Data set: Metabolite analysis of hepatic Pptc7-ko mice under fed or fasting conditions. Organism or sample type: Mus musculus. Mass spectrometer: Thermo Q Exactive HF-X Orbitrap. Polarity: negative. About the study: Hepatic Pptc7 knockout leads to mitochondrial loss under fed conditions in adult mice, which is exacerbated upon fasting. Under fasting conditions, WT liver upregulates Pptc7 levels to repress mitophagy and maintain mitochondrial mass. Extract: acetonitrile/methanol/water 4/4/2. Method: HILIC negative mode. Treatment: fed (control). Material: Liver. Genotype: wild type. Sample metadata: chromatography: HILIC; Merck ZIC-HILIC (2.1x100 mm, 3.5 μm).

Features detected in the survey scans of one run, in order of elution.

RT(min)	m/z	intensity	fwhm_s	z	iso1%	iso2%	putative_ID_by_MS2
0.45	335.059	1.3e7	2	1	16	-
0.45	469.283	9.2e6	2	-	-	-
0.46	325.184	1.8e8	2	1	20	3
0.46	311.168	1.6e8	2	1	18	2
0.46	441.252	3.1e7	2	-	-	-
0.46	574.451	2.8e7	2	1	35	-
0.46	493.153	1.8e7	2	1	27	-
0.46	250.144	1.8e7	2	-	-	-
0.46	485.280	1.6e7	3	1	25	-
0.46	305.939	1.6e7	3	-	-	-
0.46	165.040	1.2e7	3	-	-	-
0.46	602.446	1.1e7	2	1	42	-
0.46	481.299	1.1e7	3	1	28	-
0.46	397.205	1.0e7	4	1	25	-
0.46	560.435	7.1e6	2	-	-	-
0.46	443.246	6.1e6	2	-	-	-
0.46	616.462	6.0e6	2	-	-	-
0.47	249.149	1.6e8	2	1	15	-
0.47	301.159	4.4e7	2	1	23	-
0.47	297.153	4.1e7	2	1	16	-
0.47	252.073	3.8e7	2	-	-	-
0.47	277.144	3.6e7	2	-	-	-
0.47	378.232	3.1e7	2	1	20	-
0.47	233.154	3.0e7	2	1	16	-
0.47	205.159	1.6e7	2	-	-	-
0.47	405.222	1.6e7	2	1	30	-
0.47	618.477	1.2e7	2	1	39	-
0.47	655.421	1.1e7	2	1	44	-
0.47	313.079	8.9e6	4	1	15	16
0.47	284.009	8.4e6	3	-	-	-
0.47	497.294	7.2e6	4	1	32	-
0.48	296.099	5.8e7	2	1	12	8
0.48	390.240	4.0e7	2	-	-	-
0.48	395.243	2.8e7	2	1	22	-
0.48	268.032	2.2e7	4	-	-	-
0.48	604.462	2.0e7	2	1	34	-
0.48	188.111	1.8e7	3	-	-	-
0.48	244.101	1.5e7	2	-	-	-
0.48	333.153	1.4e7	2	-	-	-
0.48	373.776	1.1e7	2	1	23	-
0.48	438.244	9.5e6	4	-	-	-
0.48	749.497	8.8e6	2	1	50	-
0.48	277.166	7.8e6	2	-	-	-
0.48	590.446	7.6e6	2	-	-	-
0.48	361.187	7.3e6	2	-	-	-
0.48	374.707	6.7e6	2	-	-	-
0.49	374.245	1.7e9	3	1	23	3
0.49	434.266	1.8e8	2	1	26	3
0.49	283.110	9.9e7	2	1	15	-
0.49	377.070	8.7e7	3	1	22	4	C18H17O7S-
0.49	350.200	3.6e7	2	-	-	-
0.49	239.059	2.3e7	4	-	-	-
0.49	417.250	2.2e7	3	1	26	-
0.49	223.028	1.6e7	4	-	-	-
0.49	295.115	1.5e7	2	-	-	-
0.49	211.133	1.2e7	2	-	-	-
0.49	275.168	1.1e7	3	-	-	-
0.49	236.096	9.7e6	2	-	-	-
0.49	221.154	9.3e6	3	-	-	-
0.49	220.083	6.9e6	3	-	-	-
0.50	289.962	1.1e9	3	1	9	13
0.50	165.978	3.6e8	3	1	7	9
0.50	333.988	5.6e7	3	1	11	13	C11H12NO5S3-
0.50	312.076	2.3e7	2	-	-	-
0.50	665.214	1.7e7	3	1	34	-
0.50	134.006	1.6e7	3	-	-	-
0.50	96.959	1.5e7	5	-	-	-
0.50	750.407	9.3e6	2	1	46	-
0.50	243.977	8.5e6	4	-	-	-
0.50	197.096	8.5e6	2	-	-	-
0.50	116.927	8.2e6	33	-	-	-
0.50	289.642	7.3e6	3	-	-	-
0.51	308.190	4.1e7	2	-	-	-
0.51	437.240	4.1e7	4	-	-	-
0.51	252.037	3.3e7	3	1	10	11
0.51	351.054	2.7e7	3	1	19	-
0.51	448.273	2.5e7	4	1	25	-
0.51	676.469	2.4e7	2	-	-	-
0.51	410.221	1.4e7	3	-	-	-
0.51	569.315	1.0e7	2	-	-	-
0.51	154.946	9.4e6	5	-	-	-
0.51	399.220	9.1e6	4	-	-	-
0.51	268.014	8.5e6	3	-	-	-
0.51	210.077	7.8e6	2	-	-	-
0.51	413.198	7.3e6	2	-	-	-
0.51	254.961	6.5e6	5	-	-	-
0.51	301.217	1.9e8	3	1	23	-
0.51	473.218	1.6e8	2	1	30	5
0.51	280.122	6.7e7	2	1	11	-	C11H22NO5S-
0.51	432.221	6.7e7	2	1	28	-
0.51	678.485	4.0e7	2	1	41	-
0.51	434.237	3.7e7	2	1	30	-
0.51	351.221	2.3e7	3	-	-	-
0.51	717.437	2.1e7	2	-	-	-
0.51	239.129	1.3e7	2	-	-	-
0.51	456.203	1.3e7	2	-	-	-
0.51	715.421	1.1e7	2	-	-	-
0.51	349.002	8.4e6	3	1	15	-
0.51	410.237	7.8e6	2	-	-	-
0.51	195.138	7.6e6	2	-	-	-
